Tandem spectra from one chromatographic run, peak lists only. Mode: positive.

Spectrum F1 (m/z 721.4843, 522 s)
101.0579 Th, 9.61;
146.1156 Th, 10.00;
283.2606 Th, 100.00;
284.2618 Th, 18.46;
305.8286 Th, 10.77;
321.9136 Th, 10.38;
365.1351 Th, 23.84;
366.1395 Th, 15.00;
376.2198 Th, 10.00;
416.2462 Th, 12.30;
419.3299 Th, 10.00;
438.2168 Th, 12.30;
590.3633 Th, 11.54;
657.9906 Th, 12.30;
717.5005 Th, 13.07;
719.4745 Th, 12.70;
719.5150 Th, 13.46;
721.4835 Th, 52.29

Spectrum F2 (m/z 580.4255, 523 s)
115.1107 Th, 17.16;
173.1521 Th, 30.95;
175.1342 Th, 12.71;
233.1783 Th, 9.53;
272.1972 Th, 7.63;
293.2122 Th, 9.96;
301.2161 Th, 9.32;
311.2182 Th, 7.84;
568.9296 Th, 23.95;
569.4333 Th, 31.79;
569.9399 Th, 13.35;
571.4105 Th, 35.37;
571.9090 Th, 27.12;
572.4163 Th, 11.02;
577.4473 Th, 91.51;
577.9484 Th, 70.14;
578.4482 Th, 31.58;
580.4229 Th, 100.00

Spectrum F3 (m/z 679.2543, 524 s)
141.1159 Th, 8.28;
149.0963 Th, 6.12;
261.1061 Th, 6.31;
283.2625 Th, 61.13;
284.2648 Th, 13.81;
287.1631 Th, 5.52;
337.1044 Th, 52.88;
338.1031 Th, 13.01;
365.1347 Th, 100.00;
366.1369 Th, 37.28;
367.1436 Th, 6.51;
407.2253 Th, 7.10;
675.4775 Th, 10.65;
676.4612 Th, 6.31;
676.6086 Th, 27.42;
677.4488 Th, 6.71;
677.4898 Th, 7.69;
677.6078 Th, 30.37

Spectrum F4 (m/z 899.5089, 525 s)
109.0995 Th, 9.30;
135.1127 Th, 12.29;
177.0910 Th, 14.95;
255.1567 Th, 8.31;
283.2601 Th, 23.25;
284.2663 Th, 9.64;
370.2435 Th, 9.30;
378.1892 Th, 10.96;
412.3729 Th, 8.31;
439.3123 Th, 8.31;
545.2474 Th, 14.28;
812.3559 Th, 8.31;
847.5967 Th, 9.64;
896.6035 Th, 8.97;
896.7403 Th, 20.94;
897.6997 Th, 21.26;
897.7396 Th, 15.28;
899.5145 Th, 100.00

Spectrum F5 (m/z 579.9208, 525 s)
115.1087 Th, 12.50;
151.1107 Th, 7.12;
173.1515 Th, 13.61;
212.1789 Th, 7.12;
265.1340 Th, 7.12;
269.7194 Th, 16.77;
278.2181 Th, 11.08;
295.2218 Th, 10.28;
423.3430 Th, 7.43;
568.9337 Th, 32.76;
569.4341 Th, 19.46;
569.9403 Th, 7.28;
571.4077 Th, 31.01;
571.9097 Th, 13.45;
576.9483 Th, 6.65;
577.4440 Th, 73.58;
577.9473 Th, 57.42;
579.9218 Th, 100.00

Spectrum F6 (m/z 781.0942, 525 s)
115.1097 Th, 20.56;
117.0891 Th, 12.97;
173.1507 Th, 18.35;
175.1295 Th, 12.65;
231.1931 Th, 10.44;
233.1751 Th, 12.65;
283.2603 Th, 26.27;
337.1032 Th, 17.72;
338.1092 Th, 10.44;
365.1342 Th, 81.01;
366.1389 Th, 29.11;
748.5671 Th, 11.08;
777.5758 Th, 10.76;
778.5374 Th, 17.40;
778.5826 Th, 20.89;
779.4929 Th, 68.33;
779.5694 Th, 25.63;
781.0934 Th, 100.00

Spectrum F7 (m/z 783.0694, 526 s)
115.1100 Th, 8.62;
117.0880 Th, 16.38;
118.0947 Th, 7.76;
173.1533 Th, 13.15;
243.1697 Th, 6.25;
329.1163 Th, 6.90;
365.1344 Th, 70.90;
366.1375 Th, 16.59;
371.2401 Th, 8.19;
718.4948 Th, 7.76;
763.5266 Th, 9.05;
775.0708 Th, 7.33;
779.5037 Th, 7.76;
780.3713 Th, 7.76;
780.5894 Th, 100.00;
780.9785 Th, 7.97;
781.0976 Th, 97.22;
783.0726 Th, 72.22

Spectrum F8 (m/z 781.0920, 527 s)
115.1077 Th, 8.18;
117.0896 Th, 11.77;
231.1983 Th, 11.00;
233.1738 Th, 15.61;
283.2657 Th, 21.99;
284.2652 Th, 12.02;
337.1018 Th, 25.57;
365.1349 Th, 83.89;
366.1375 Th, 14.58;
397.3201 Th, 9.21;
437.3391 Th, 9.98;
441.3021 Th, 8.44;
481.2627 Th, 8.69;
778.5949 Th, 12.53;
778.6608 Th, 12.02;
779.4883 Th, 10.49;
779.5425 Th, 12.79;
781.0930 Th, 100.00

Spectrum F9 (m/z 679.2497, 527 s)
123.1133 Th, 5.89;
200.1562 Th, 5.44;
261.1036 Th, 5.59;
271.2550 Th, 5.59;
283.2624 Th, 60.74;
284.2652 Th, 11.78;
337.1022 Th, 52.59;
338.1054 Th, 11.48;
339.1197 Th, 5.89;
345.2404 Th, 5.74;
365.1344 Th, 100.00;
366.1372 Th, 25.54;
367.1425 Th, 6.34;
477.3810 Th, 5.44;
676.5131 Th, 5.29;
676.6068 Th, 45.63;
677.4653 Th, 11.03;
677.6131 Th, 19.34

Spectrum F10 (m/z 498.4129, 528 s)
109.0991 Th, 13.00;
137.0934 Th, 16.00;
141.0561 Th, 8.00;
143.0795 Th, 9.00;
153.1337 Th, 8.00;
155.1058 Th, 8.00;
161.0946 Th, 12.34;
175.0144 Th, 100.00;
176.0206 Th, 10.67;
177.0911 Th, 13.00;
179.1026 Th, 26.66;
179.1423 Th, 8.33;
197.1127 Th, 29.66;
198.1209 Th, 12.00;
282.2440 Th, 13.33;
283.1789 Th, 8.33;
315.1679 Th, 30.32;
455.3301 Th, 18.99

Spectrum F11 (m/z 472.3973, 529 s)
125.0592 Th, 15.81;
137.1306 Th, 4.45;
143.0681 Th, 7.90;
144.0736 Th, 4.45;
175.0147 Th, 100.00;
176.0157 Th, 9.77;
193.0233 Th, 8.76;
202.0705 Th, 4.17;
295.2973 Th, 6.03;
315.1685 Th, 29.88;
316.1740 Th, 4.31;
437.3557 Th, 8.62;
455.3192 Th, 10.49;
455.3641 Th, 15.66;
456.3531 Th, 4.02;
456.3776 Th, 5.03;
457.3782 Th, 9.77;
472.3950 Th, 4.45

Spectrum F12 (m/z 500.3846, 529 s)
109.0963 Th, 4.11;
119.0855 Th, 4.49;
175.0136 Th, 100.00;
176.0157 Th, 9.53;
178.0953 Th, 5.42;
193.0222 Th, 11.77;
195.1007 Th, 7.48;
196.1000 Th, 4.11;
199.0672 Th, 5.61;
209.1460 Th, 5.61;
210.1882 Th, 4.30;
315.1716 Th, 44.68;
316.1678 Th, 6.35;
419.2321 Th, 4.30;
447.2699 Th, 4.49;
448.2580 Th, 5.80;
455.3246 Th, 10.10;
456.3276 Th, 12.15

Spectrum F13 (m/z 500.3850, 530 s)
122.0698 Th, 6.45;
127.1070 Th, 6.45;
150.0956 Th, 5.91;
157.0107 Th, 6.72;
163.1075 Th, 6.72;
175.0129 Th, 100.00;
177.0899 Th, 16.93;
191.1574 Th, 6.45;
193.0225 Th, 8.06;
195.0918 Th, 7.79;
209.1521 Th, 9.68;
315.1692 Th, 56.74;
316.1765 Th, 13.17;
317.1726 Th, 6.18;
419.2116 Th, 6.18;
452.3715 Th, 6.45;
455.3300 Th, 19.09;
456.3242 Th, 9.41

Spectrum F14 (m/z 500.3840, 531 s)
96.0529 Th, 4.85;
175.0144 Th, 100.00;
176.0169 Th, 11.63;
177.0958 Th, 3.72;
181.1263 Th, 4.04;
193.0283 Th, 5.65;
209.1547 Th, 6.14;
212.1123 Th, 3.56;
315.1686 Th, 43.77;
316.1786 Th, 9.21;
334.1997 Th, 4.04;
417.2155 Th, 4.68;
445.7067 Th, 3.56;
455.3279 Th, 24.07;
456.3323 Th, 10.50;
457.3288 Th, 3.56;
461.3215 Th, 5.49;
465.3877 Th, 4.85

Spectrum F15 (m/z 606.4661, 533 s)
173.1522 Th, 11.27;
175.1298 Th, 6.58;
233.1738 Th, 4.60;
269.7214 Th, 5.59;
299.2398 Th, 6.31;
327.2524 Th, 8.65;
328.2514 Th, 6.95;
365.1371 Th, 5.68;
423.3597 Th, 6.95;
495.2961 Th, 4.87;
597.9528 Th, 21.83;
598.4554 Th, 18.21;
598.9519 Th, 13.44;
600.4263 Th, 7.12;
600.9351 Th, 6.76;
603.4640 Th, 10.19;
604.4518 Th, 4.78;
606.4674 Th, 100.00

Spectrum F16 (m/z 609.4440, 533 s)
173.1510 Th, 7.90;
243.1733 Th, 3.46;
277.2159 Th, 4.06;
423.3605 Th, 22.07;
424.3589 Th, 3.68;
495.2912 Th, 10.87;
577.4907 Th, 3.35;
597.9566 Th, 6.54;
598.4568 Th, 9.09;
600.4315 Th, 5.84;
600.9381 Th, 3.24;
601.4401 Th, 4.22;
606.4684 Th, 21.96;
606.9677 Th, 25.37;
607.4177 Th, 100.00;
609.4430 Th, 25.46

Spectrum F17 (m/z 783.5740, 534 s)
115.1110 Th, 13.00;
117.0904 Th, 11.67;
173.1528 Th, 28.89;
174.1549 Th, 8.35;
175.1318 Th, 11.40;
231.1981 Th, 6.63;
233.1697 Th, 9.81;
327.7578 Th, 8.49;
365.1339 Th, 60.98;
366.1423 Th, 12.73;
411.3619 Th, 7.29;
455.3226 Th, 6.50;
780.5931 Th, 91.20;
780.6785 Th, 7.69;
781.0934 Th, 100.00;
781.5126 Th, 7.43;
781.5972 Th, 69.48;
783.5693 Th, 98.53

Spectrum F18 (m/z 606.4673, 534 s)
115.1118 Th, 6.72;
117.0899 Th, 4.39;
173.1520 Th, 10.08;
231.1936 Th, 4.33;
233.1712 Th, 3.13;
269.7159 Th, 2.62;
279.1964 Th, 3.19;
298.7410 Th, 4.33;
327.7554 Th, 4.73;
414.8207 Th, 3.47;
597.9541 Th, 24.15;
598.4553 Th, 22.03;
598.9583 Th, 9.74;
599.4626 Th, 4.16;
600.4334 Th, 5.75;
600.9330 Th, 4.67;
603.4575 Th, 4.33;
606.4672 Th, 100.00

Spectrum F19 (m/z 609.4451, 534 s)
115.1111 Th, 11.24;
117.0875 Th, 8.14;
173.1526 Th, 18.47;
214.1557 Th, 15.63;
231.1935 Th, 11.63;
295.2235 Th, 7.10;
423.3542 Th, 9.17;
424.3657 Th, 7.49;
597.9503 Th, 27.78;
598.4523 Th, 27.51;
598.9628 Th, 8.27;
600.9336 Th, 6.46;
601.4360 Th, 9.17;
606.4677 Th, 67.31;
606.9672 Th, 67.19;
607.4177 Th, 80.47;
607.4664 Th, 33.06;
609.4457 Th, 100.00

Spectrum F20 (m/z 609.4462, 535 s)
115.1109 Th, 9.35;
117.0914 Th, 10.07;
173.1525 Th, 26.98;
231.1944 Th, 13.31;
243.1719 Th, 8.15;
269.7149 Th, 8.87;
289.2344 Th, 8.99;
597.9542 Th, 21.93;
598.4562 Th, 29.96;
598.9604 Th, 22.54;
599.4540 Th, 8.87;
600.4336 Th, 11.62;
600.9333 Th, 14.98;
606.4664 Th, 81.28;
606.9699 Th, 68.81;
607.4174 Th, 8.75;
607.4690 Th, 48.91;
609.4456 Th, 100.00

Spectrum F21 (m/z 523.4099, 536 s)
98.9813 Th, 11.30;
99.0039 Th, 6.98;
101.0959 Th, 8.31;
112.0798 Th, 8.31;
139.0699 Th, 8.64;
145.1198 Th, 26.90;
243.0979 Th, 57.13;
244.1611 Th, 9.30;
253.1427 Th, 7.64;
253.1806 Th, 7.31;
383.2518 Th, 84.38;
384.2516 Th, 25.59;
455.3241 Th, 8.31;
491.4459 Th, 7.31;
520.4010 Th, 17.60;
521.2148 Th, 38.55;
521.3625 Th, 7.97;
523.4106 Th, 100.00

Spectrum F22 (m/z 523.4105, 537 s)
98.9810 Th, 11.01;
105.0642 Th, 7.93;
131.1010 Th, 9.91;
145.1210 Th, 27.98;
146.1229 Th, 7.27;
149.0963 Th, 6.61;
175.0126 Th, 5.29;
187.0349 Th, 6.17;
209.1519 Th, 5.95;
225.0770 Th, 6.39;
243.0994 Th, 32.81;
267.1223 Th, 6.17;
327.1860 Th, 6.39;
383.2552 Th, 71.14;
384.2562 Th, 16.08;
520.3976 Th, 7.93;
521.2141 Th, 24.23;
523.4106 Th, 100.00

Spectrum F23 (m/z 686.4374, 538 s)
157.1197 Th, 12.44;
205.0852 Th, 15.44;
276.2155 Th, 12.88;
322.2563 Th, 12.01;
361.2345 Th, 14.59;
384.1353 Th, 12.44;
385.1786 Th, 15.88;
411.3520 Th, 14.59;
440.2027 Th, 15.44;
494.3570 Th, 14.59;
609.3887 Th, 14.16;
649.5510 Th, 13.30;
666.4578 Th, 22.30;
683.4812 Th, 12.88;
683.5566 Th, 26.17;
684.5051 Th, 15.88;
684.5720 Th, 14.59;
686.4393 Th, 100.00

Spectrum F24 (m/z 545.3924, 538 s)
102.0457 Th, 6.59;
111.0781 Th, 6.59;
158.0764 Th, 7.78;
185.1107 Th, 22.46;
186.1170 Th, 7.48;
191.1768 Th, 6.59;
196.1431 Th, 6.59;
209.1203 Th, 7.18;
236.2423 Th, 6.59;
265.0793 Th, 12.27;
289.1814 Th, 6.88;
337.1031 Th, 6.59;
461.3895 Th, 6.88;
507.4082 Th, 10.18;
508.4105 Th, 8.69;
526.7811 Th, 7.18;
543.4072 Th, 6.88;
545.3909 Th, 100.00

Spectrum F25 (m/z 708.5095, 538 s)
327.0761 Th, 23.83;
365.1342 Th, 100.00;
366.1392 Th, 15.64;
379.2765 Th, 5.70;
383.1407 Th, 20.91;
384.1449 Th, 7.17;
437.2602 Th, 5.12;
439.2039 Th, 25.59;
440.2046 Th, 5.12;
495.2644 Th, 10.24;
496.2629 Th, 8.33;
507.3938 Th, 4.97;
607.3817 Th, 9.80;
663.4503 Th, 40.80;
664.4545 Th, 23.24;
687.5168 Th, 4.97;
705.5009 Th, 4.97;
708.5114 Th, 38.01

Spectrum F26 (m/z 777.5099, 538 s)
111.0404 Th, 8.89;
115.1117 Th, 27.17;
116.0820 Th, 12.02;
117.0896 Th, 13.94;
173.1531 Th, 42.55;
231.1962 Th, 12.02;
232.1950 Th, 10.82;
233.1758 Th, 21.15;
249.2037 Th, 9.61;
269.7206 Th, 32.93;
272.1903 Th, 15.15;
298.7377 Th, 15.62;
356.7817 Th, 12.50;
772.0827 Th, 14.66;
772.5814 Th, 10.10;
774.5604 Th, 11.78;
775.5749 Th, 13.22;
777.5103 Th, 100.00

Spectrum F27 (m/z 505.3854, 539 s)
107.0872 Th, 7.02;
133.0889 Th, 6.14;
145.0960 Th, 7.02;
175.1283 Th, 10.53;
189.0851 Th, 5.55;
209.1576 Th, 6.73;
222.0952 Th, 6.73;
239.1480 Th, 6.14;
272.7863 Th, 5.85;
313.2053 Th, 7.02;
317.1833 Th, 6.73;
339.3185 Th, 5.85;
365.1386 Th, 9.36;
370.4117 Th, 6.73;
443.7990 Th, 5.85;
462.3080 Th, 6.73;
487.4562 Th, 6.14;
505.3842 Th, 100.00

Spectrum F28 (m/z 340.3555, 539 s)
102.0838 Th, 5.85;
105.0311 Th, 13.65;
111.1137 Th, 5.57;
151.1131 Th, 5.85;
163.0739 Th, 49.02;
178.1140 Th, 7.52;
213.1502 Th, 6.96;
301.2115 Th, 5.29;
338.1058 Th, 50.68;
340.3553 Th, 100.00

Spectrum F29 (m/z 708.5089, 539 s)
327.0727 Th, 12.63;
328.0803 Th, 8.22;
365.1343 Th, 100.00;
366.1356 Th, 30.49;
367.1375 Th, 6.48;
383.1376 Th, 17.54;
384.1433 Th, 13.75;
437.2501 Th, 6.16;
439.2017 Th, 30.18;
440.2054 Th, 10.90;
495.2607 Th, 24.96;
496.2643 Th, 7.58;
497.2622 Th, 8.53;
607.3814 Th, 6.95;
663.4473 Th, 43.92;
664.4508 Th, 15.00;
665.4487 Th, 9.00;
708.5107 Th, 27.81

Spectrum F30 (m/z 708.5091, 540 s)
177.1718 Th, 3.94;
327.0767 Th, 10.82;
337.1012 Th, 4.06;
365.1357 Th, 100.00;
366.1366 Th, 15.25;
367.1411 Th, 10.33;
383.1426 Th, 17.59;
384.1425 Th, 5.29;
439.2032 Th, 37.89;
440.1979 Th, 8.86;
495.2655 Th, 11.32;
607.3873 Th, 4.06;
621.4236 Th, 4.43;
663.4536 Th, 24.84;
664.4578 Th, 16.98;
665.4617 Th, 7.75;
705.4995 Th, 4.68;
708.5178 Th, 24.60

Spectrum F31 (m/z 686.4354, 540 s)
157.1254 Th, 18.13;
233.0809 Th, 15.20;
244.1268 Th, 15.79;
259.1916 Th, 17.54;
323.2599 Th, 16.37;
328.0833 Th, 30.41;
384.1475 Th, 22.81;
385.2210 Th, 16.37;
440.2040 Th, 22.22;
482.3952 Th, 15.79;
651.4943 Th, 16.37;
665.4488 Th, 19.88;
666.4675 Th, 18.71;
669.5336 Th, 15.79;
682.5721 Th, 25.15;
683.4903 Th, 32.16;
684.4930 Th, 20.47;
686.4364 Th, 100.00

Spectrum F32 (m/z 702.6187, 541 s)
105.0348 Th, 7.20;
117.0893 Th, 7.67;
163.0786 Th, 9.11;
186.1263 Th, 9.11;
269.7144 Th, 6.95;
307.2657 Th, 8.39;
309.2756 Th, 100.00;
310.2802 Th, 14.39;
315.2936 Th, 9.59;
342.2475 Th, 6.48;
365.1341 Th, 63.09;
369.2457 Th, 10.31;
503.3825 Th, 7.92;
621.4414 Th, 7.67;
699.5404 Th, 11.27;
700.4766 Th, 9.35;
700.5212 Th, 6.48;
702.6152 Th, 52.05

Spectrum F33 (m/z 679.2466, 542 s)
283.2628 Th, 36.55;
284.2647 Th, 10.91;
307.1056 Th, 9.49;
327.0785 Th, 26.68;
337.1055 Th, 62.26;
338.1029 Th, 18.63;
365.1338 Th, 98.10;
366.1373 Th, 14.71;
383.1385 Th, 32.50;
384.1425 Th, 14.94;
439.1999 Th, 43.41;
440.2032 Th, 11.51;
495.2610 Th, 17.91;
496.2701 Th, 9.97;
663.4517 Th, 100.00;
664.4536 Th, 41.99;
676.6040 Th, 15.54;
677.6156 Th, 14.94

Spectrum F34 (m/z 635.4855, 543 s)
117.0928 Th, 11.00;
173.1532 Th, 15.78;
211.0921 Th, 7.89;
269.7248 Th, 10.05;
283.2603 Th, 37.33;
284.2619 Th, 13.88;
337.0979 Th, 9.57;
387.3532 Th, 8.14;
617.3991 Th, 8.14;
626.9854 Th, 13.64;
627.4700 Th, 12.68;
629.9470 Th, 11.48;
630.4499 Th, 8.37;
632.5861 Th, 24.16;
633.4185 Th, 9.57;
633.4765 Th, 16.50;
633.5817 Th, 20.34;
635.4853 Th, 100.00

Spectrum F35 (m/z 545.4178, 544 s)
111.1116 Th, 2.44;
125.0622 Th, 2.88;
134.0977 Th, 2.44;
153.0796 Th, 2.44;
163.1102 Th, 4.66;
179.1423 Th, 2.77;
183.1077 Th, 2.33;
222.1604 Th, 2.33;
261.1416 Th, 10.31;
262.0224 Th, 2.44;
311.2942 Th, 2.66;
315.2812 Th, 2.88;
376.2739 Th, 2.55;
383.3957 Th, 2.33;
450.7621 Th, 2.44;
486.6928 Th, 2.44;
543.3807 Th, 4.88;
545.4125 Th, 100.00

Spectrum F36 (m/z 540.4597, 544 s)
107.0820 Th, 13.16;
109.0638 Th, 24.93;
119.0869 Th, 17.93;
121.0987 Th, 16.53;
139.0724 Th, 14.00;
145.0998 Th, 21.29;
151.0732 Th, 63.28;
152.0754 Th, 12.04;
163.1104 Th, 43.70;
167.1057 Th, 12.32;
181.1211 Th, 10.64;
203.1397 Th, 17.09;
221.1498 Th, 100.00;
222.1580 Th, 27.44;
239.1631 Th, 42.58;
505.3796 Th, 9.80;
523.3901 Th, 9.80;
523.4193 Th, 12.32

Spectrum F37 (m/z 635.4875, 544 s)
115.0727 Th, 5.76;
115.1102 Th, 9.40;
117.0896 Th, 5.05;
173.1508 Th, 12.10;
231.1860 Th, 5.99;
232.1976 Th, 4.70;
233.1711 Th, 9.40;
283.2631 Th, 28.91;
284.2654 Th, 7.17;
309.2747 Th, 5.40;
626.9758 Th, 9.75;
627.4691 Th, 9.40;
627.9830 Th, 7.52;
629.4537 Th, 7.40;
632.5750 Th, 14.33;
633.4198 Th, 5.99;
633.5792 Th, 9.28;
635.4861 Th, 100.00

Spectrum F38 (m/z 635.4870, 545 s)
115.1098 Th, 3.40;
117.0919 Th, 6.35;
173.1514 Th, 8.30;
231.1923 Th, 3.14;
233.1735 Th, 3.90;
283.2611 Th, 15.72;
284.2650 Th, 9.00;
626.9756 Th, 14.15;
627.4810 Th, 8.62;
627.9825 Th, 4.59;
628.4689 Th, 3.14;
629.4530 Th, 4.46;
632.4936 Th, 3.27;
632.5859 Th, 8.36;
633.4229 Th, 2.89;
633.4763 Th, 3.21;
633.5815 Th, 6.48;
635.4890 Th, 100.00

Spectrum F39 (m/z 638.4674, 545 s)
115.1116 Th, 13.03;
117.0908 Th, 7.23;
173.1521 Th, 13.39;
175.1320 Th, 6.40;
231.1927 Th, 8.30;
270.2228 Th, 6.40;
272.1972 Th, 6.04;
369.2600 Th, 6.52;
626.9743 Th, 17.06;
627.4786 Th, 24.65;
627.9811 Th, 15.41;
629.4501 Th, 7.94;
629.9506 Th, 6.04;
635.4853 Th, 100.00;
635.5589 Th, 6.99;
635.9915 Th, 76.07;
636.4926 Th, 51.68;
638.4653 Th, 88.13

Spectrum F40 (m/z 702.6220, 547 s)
97.0997 Th, 6.25;
109.0632 Th, 5.24;
147.1148 Th, 6.05;
283.2624 Th, 10.49;
309.2758 Th, 100.00;
310.2797 Th, 27.61;
321.9102 Th, 5.44;
365.1341 Th, 55.42;
371.0921 Th, 6.65;
419.2345 Th, 7.26;
503.3883 Th, 5.44;
512.3883 Th, 6.25;
665.5104 Th, 5.85;
685.6000 Th, 5.44;
699.4768 Th, 6.45;
699.5354 Th, 5.04;
700.4813 Th, 21.37;
702.6223 Th, 78.61

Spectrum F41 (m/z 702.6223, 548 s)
145.0937 Th, 6.13;
163.0740 Th, 10.78;
283.1511 Th, 8.36;
307.2684 Th, 7.06;
309.2780 Th, 100.00;
310.2801 Th, 19.14;
343.1542 Th, 6.51;
365.1358 Th, 32.91;
381.2256 Th, 11.71;
399.2262 Th, 7.06;
505.4005 Th, 5.95;
667.5037 Th, 7.43;
699.4856 Th, 6.32;
699.5567 Th, 9.30;
700.5023 Th, 11.52;
700.5497 Th, 6.13;
701.0248 Th, 7.06;
702.6227 Th, 82.52

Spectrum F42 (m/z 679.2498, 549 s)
233.1801 Th, 6.23;
283.2606 Th, 46.36;
284.2658 Th, 11.26;
285.2690 Th, 4.10;
309.2803 Th, 4.50;
337.1007 Th, 77.88;
338.1034 Th, 15.10;
339.1096 Th, 5.30;
365.1356 Th, 100.00;
366.1369 Th, 14.70;
384.1432 Th, 5.43;
662.5950 Th, 4.10;
663.4500 Th, 3.84;
664.4410 Th, 3.71;
671.4354 Th, 3.58;
676.6093 Th, 23.45;
677.4932 Th, 9.80;
677.6107 Th, 19.87

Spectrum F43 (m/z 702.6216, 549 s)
163.0731 Th, 7.51;
170.1052 Th, 6.47;
307.2633 Th, 6.05;
309.2772 Th, 93.75;
310.2790 Th, 29.86;
330.2316 Th, 5.22;
365.1336 Th, 63.23;
373.2370 Th, 6.47;
476.8434 Th, 5.43;
485.3802 Th, 5.22;
503.3862 Th, 7.93;
503.4021 Th, 8.77;
579.7594 Th, 5.64;
619.4556 Th, 6.05;
685.6075 Th, 5.84;
699.4904 Th, 7.31;
700.5149 Th, 10.02;
702.6245 Th, 100.00

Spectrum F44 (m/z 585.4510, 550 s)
117.0914 Th, 10.30;
121.0992 Th, 10.66;
145.1047 Th, 18.38;
203.1423 Th, 9.92;
212.1847 Th, 9.92;
215.1431 Th, 9.92;
243.1072 Th, 9.92;
254.1336 Th, 9.92;
283.2619 Th, 19.12;
289.2330 Th, 12.50;
295.1896 Th, 10.30;
296.1980 Th, 13.23;
411.3600 Th, 100.00;
412.3624 Th, 31.25;
413.3692 Th, 12.87;
566.5480 Th, 10.66;
583.4281 Th, 25.37;
585.4451 Th, 11.77

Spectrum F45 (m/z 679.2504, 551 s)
233.1698 Th, 3.56;
283.2625 Th, 35.47;
284.2664 Th, 7.24;
285.2675 Th, 3.93;
337.1036 Th, 49.29;
338.1054 Th, 12.12;
365.1335 Th, 100.00;
366.1386 Th, 22.74;
367.1415 Th, 3.50;
675.5221 Th, 3.25;
676.6098 Th, 16.61;
677.4623 Th, 4.43;
677.5012 Th, 3.81;
677.6066 Th, 10.93

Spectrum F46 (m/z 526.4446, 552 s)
105.0714 Th, 8.57;
109.0985 Th, 6.67;
131.0816 Th, 6.67;
133.0982 Th, 7.30;
175.1132 Th, 9.52;
190.9049 Th, 6.98;
193.1237 Th, 10.79;
195.1436 Th, 7.93;
207.1356 Th, 7.62;
209.1205 Th, 7.30;
211.1311 Th, 100.00;
212.1345 Th, 15.23;
225.1458 Th, 7.30;
267.2037 Th, 7.62;
383.1313 Th, 7.62;
384.2334 Th, 7.30;
424.9306 Th, 6.98;
523.5857 Th, 9.84

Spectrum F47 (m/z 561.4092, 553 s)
100.0850 Th, 5.35;
152.1440 Th, 5.58;
170.0770 Th, 5.35;
175.1284 Th, 5.81;
175.1495 Th, 5.35;
185.1149 Th, 5.35;
191.0753 Th, 5.58;
261.2123 Th, 5.35;
261.2380 Th, 5.58;
269.2438 Th, 12.79;
275.1329 Th, 6.74;
395.3574 Th, 5.35;
400.3700 Th, 5.81;
411.3362 Th, 7.21;
523.4376 Th, 5.81;
546.5125 Th, 6.98;
559.4020 Th, 17.91;
561.4114 Th, 100.00

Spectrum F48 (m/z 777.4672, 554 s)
105.0315 Th, 7.21;
141.1132 Th, 5.96;
175.0128 Th, 7.53;
231.1955 Th, 7.37;
241.1973 Th, 7.37;
301.1705 Th, 6.27;
365.1263 Th, 6.74;
367.2125 Th, 8.94;
377.1882 Th, 9.72;
378.1895 Th, 8.47;
400.1783 Th, 6.43;
417.1884 Th, 10.03;
497.1458 Th, 6.27;
521.4017 Th, 7.06;
757.4822 Th, 6.90;
775.4948 Th, 10.35;
775.5789 Th, 13.48;
777.4677 Th, 100.00

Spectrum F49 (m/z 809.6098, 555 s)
115.1091 Th, 9.18;
117.0903 Th, 13.53;
133.0799 Th, 9.66;
173.1530 Th, 32.86;
175.1302 Th, 11.60;
177.0880 Th, 10.63;
195.0997 Th, 9.18;
231.1929 Th, 11.83;
283.2618 Th, 62.30;
284.2645 Th, 20.04;
293.2087 Th, 8.94;
365.1343 Th, 21.50;
377.1974 Th, 13.77;
503.3471 Th, 9.42;
805.7684 Th, 9.66;
806.6418 Th, 10.39;
807.5988 Th, 12.56;
809.6161 Th, 100.00

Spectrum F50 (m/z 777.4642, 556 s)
159.1106 Th, 11.68;
175.0081 Th, 14.09;
177.0872 Th, 13.40;
255.2305 Th, 22.00;
272.6948 Th, 10.31;
299.2483 Th, 9.62;
309.2808 Th, 12.72;
310.2896 Th, 11.00;
330.2502 Th, 10.31;
377.2001 Th, 13.06;
399.1715 Th, 18.21;
400.2030 Th, 9.97;
417.1870 Th, 21.30;
418.1968 Th, 11.68;
563.3930 Th, 12.37;
756.5091 Th, 14.43;
775.5678 Th, 13.75;
777.4689 Th, 100.00

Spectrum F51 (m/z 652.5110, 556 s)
111.0749 Th, 6.19;
147.1190 Th, 7.57;
215.1434 Th, 7.80;
221.1168 Th, 6.65;
233.1667 Th, 11.47;
283.2665 Th, 7.11;
297.1650 Th, 14.67;
307.1552 Th, 8.48;
337.1026 Th, 100.00;
338.1051 Th, 16.97;
361.2347 Th, 18.35;
362.2475 Th, 7.11;
377.2327 Th, 7.57;
379.2430 Th, 22.47;
401.2155 Th, 8.48;
411.3640 Th, 16.28;
649.4751 Th, 7.34;
650.4944 Th, 6.65

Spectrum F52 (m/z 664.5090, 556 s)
115.1106 Th, 8.96;
117.0884 Th, 8.38;
173.1537 Th, 10.69;
217.1925 Th, 6.65;
233.1741 Th, 6.21;
298.7408 Th, 6.65;
311.2824 Th, 4.91;
365.1416 Th, 8.24;
379.2033 Th, 5.20;
439.2044 Th, 5.64;
657.0001 Th, 5.92;
658.9730 Th, 8.24;
660.4061 Th, 4.91;
661.4600 Th, 9.39;
661.5223 Th, 8.09;
662.4647 Th, 6.21;
662.5533 Th, 5.92;
664.5090 Th, 100.00

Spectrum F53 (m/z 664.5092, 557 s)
115.1107 Th, 7.62;
117.0882 Th, 3.90;
173.1521 Th, 8.51;
175.1313 Th, 4.08;
293.1679 Th, 2.84;
327.7547 Th, 4.97;
365.1378 Th, 3.55;
497.3789 Th, 3.19;
587.3466 Th, 2.75;
655.9932 Th, 6.47;
656.4994 Th, 9.48;
656.9940 Th, 4.70;
659.4814 Th, 3.46;
661.4932 Th, 12.23;
662.4672 Th, 3.90;
662.4958 Th, 3.28;
662.5347 Th, 4.34;
664.5085 Th, 100.00

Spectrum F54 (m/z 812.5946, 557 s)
115.1123 Th, 14.26;
117.0902 Th, 7.29;
173.1534 Th, 17.05;
175.1304 Th, 8.53;
231.1951 Th, 8.53;
233.1735 Th, 9.45;
234.1700 Th, 6.20;
283.2614 Th, 16.89;
284.2662 Th, 7.60;
365.1350 Th, 10.85;
487.3208 Th, 5.58;
500.3467 Th, 7.90;
808.6863 Th, 11.01;
809.6155 Th, 100.00;
810.0015 Th, 6.05;
810.1198 Th, 91.16;
810.6209 Th, 42.48;
812.5955 Th, 51.17

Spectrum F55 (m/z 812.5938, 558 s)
115.1101 Th, 11.11;
117.0910 Th, 10.95;
173.1522 Th, 23.14;
174.1566 Th, 8.49;
175.1297 Th, 5.56;
231.1931 Th, 11.73;
233.1689 Th, 7.87;
283.2608 Th, 22.53;
284.2635 Th, 6.02;
365.1310 Th, 14.35;
499.3348 Th, 5.09;
645.4696 Th, 5.71;
801.6053 Th, 7.72;
802.0981 Th, 5.71;
809.6152 Th, 100.00;
810.1160 Th, 93.34;
810.6198 Th, 56.77;
812.5934 Th, 88.12

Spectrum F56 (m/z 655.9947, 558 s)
115.1123 Th, 18.52;
173.1520 Th, 47.73;
231.1960 Th, 27.56;
283.2576 Th, 18.10;
289.2356 Th, 29.22;
309.2763 Th, 100.00;
310.2793 Th, 34.16;
337.1009 Th, 20.58;
338.1093 Th, 28.39;
361.2381 Th, 21.81;
379.2446 Th, 38.28;
380.2470 Th, 25.93;
401.2277 Th, 63.77;
402.2270 Th, 20.58;
411.3561 Th, 20.17;
652.5180 Th, 31.69;
653.5148 Th, 35.40;
655.9921 Th, 63.77

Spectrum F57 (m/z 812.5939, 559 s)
115.1109 Th, 9.50;
117.0902 Th, 13.23;
173.1496 Th, 23.99;
174.1556 Th, 5.54;
175.1285 Th, 5.54;
231.1956 Th, 12.67;
232.1964 Th, 5.43;
283.2608 Th, 17.20;
337.1066 Th, 7.58;
365.1353 Th, 20.36;
429.2791 Th, 5.77;
499.3373 Th, 10.18;
808.6893 Th, 6.11;
809.6130 Th, 86.87;
809.6802 Th, 11.31;
810.1141 Th, 77.93;
810.6187 Th, 52.73;
812.5922 Th, 100.00

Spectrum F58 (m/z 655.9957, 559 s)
117.0882 Th, 15.04;
173.1504 Th, 62.40;
195.1188 Th, 18.04;
214.1530 Th, 13.90;
269.7175 Th, 23.68;
283.2590 Th, 22.56;
309.2761 Th, 100.00;
327.7580 Th, 15.78;
330.2427 Th, 14.66;
337.1018 Th, 28.96;
338.1085 Th, 53.76;
379.2488 Th, 39.84;
401.2250 Th, 71.83;
529.8520 Th, 15.78;
652.5152 Th, 20.68;
653.5162 Th, 28.96;
654.0079 Th, 16.92;
655.9985 Th, 73.68

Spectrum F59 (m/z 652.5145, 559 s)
145.0985 Th, 9.14;
173.1536 Th, 21.40;
175.1299 Th, 9.61;
183.1050 Th, 8.41;
223.1425 Th, 8.65;
233.1706 Th, 12.02;
261.2121 Th, 10.34;
267.1545 Th, 8.41;
337.1037 Th, 100.00;
338.1046 Th, 24.76;
347.2751 Th, 11.06;
361.2343 Th, 18.75;
379.2454 Th, 19.95;
380.2498 Th, 13.46;
381.2616 Th, 8.41;
649.5154 Th, 9.61;
650.4930 Th, 9.86;
652.5076 Th, 12.74

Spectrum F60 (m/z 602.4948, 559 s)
158.1089 Th, 34.49;
163.0677 Th, 28.74;
206.1609 Th, 40.24;
207.1441 Th, 31.04;
261.1177 Th, 49.45;
309.2710 Th, 36.79;
317.1668 Th, 59.81;
318.1706 Th, 32.21;
356.7798 Th, 29.90;
365.1327 Th, 100.00;
413.3750 Th, 39.10;
556.6293 Th, 28.74;
568.4616 Th, 35.65;
588.5339 Th, 65.56;
599.4305 Th, 37.96;
599.9281 Th, 31.04;
600.4587 Th, 48.31;
600.5078 Th, 36.79

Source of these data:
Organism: Homo sapiens
Mass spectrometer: maXis
Study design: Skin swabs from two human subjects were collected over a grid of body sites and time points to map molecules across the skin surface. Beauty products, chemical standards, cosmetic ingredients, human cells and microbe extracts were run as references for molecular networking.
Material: skin swab
Study: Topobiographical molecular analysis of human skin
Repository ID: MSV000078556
